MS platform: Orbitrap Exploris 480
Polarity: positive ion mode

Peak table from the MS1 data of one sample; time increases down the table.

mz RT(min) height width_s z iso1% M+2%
568.334 1.02 9.1e4 9 - - -
583.156 1.02 8.2e4 9 - - -
636.412 1.05 1.8e5 9 - - -
609.505 1.05 1.7e5 9 - - -
615.103 1.05 1.1e5 6 - - -
644.887 1.05 1.1e5 9 - - -
611.084 1.05 1.1e5 7 - - -
621.440 1.07 1.9e5 9 - - -
632.496 1.07 1.8e5 6 - - -
641.355 1.07 1.8e5 8 - - -
602.357 1.07 1.7e5 6 - - -
640.409 1.07 1.6e5 9 - - -
618.379 1.07 1.6e5 9 - - -
602.590 1.07 1.5e5 9 - - -
610.613 1.07 1.4e5 9 - - -
624.337 1.07 1.4e5 9 - - -
601.588 1.07 1.3e5 9 - - -
610.260 1.07 1.1e5 4 - - -
606.429 1.08 1.8e5 9 - - -
619.194 1.08 1.6e5 9 - - -
603.986 1.08 1.5e5 9 - - -
635.367 1.08 1.5e5 7 - - -
603.907 1.08 9.2e4 9 - - -
612.358 1.09 1.8e5 9 - - -
614.536 1.09 1.6e5 9 - - -
617.195 1.09 1.4e5 9 - - -
633.191 1.09 1.3e5 9 - - -
609.599 1.09 1.3e5 7 - - -
613.445 1.09 1.2e5 4 - - -
611.499 1.09 1.2e5 7 - - -
603.852 1.09 1.2e5 9 - - -
626.485 1.09 1.1e5 9 - - -
611.012 1.09 9.7e4 9 - - -
640.621 1.09 9.3e4 9 - - -
611.426 1.09 7.9e4 4 - - -
643.279 1.10 1.8e5 9 - - -
643.405 1.10 1.6e5 9 - - -
634.614 1.10 1.4e5 9 - - -
624.198 1.10 1.4e5 9 - - -
619.439 1.10 1.3e5 9 - - -
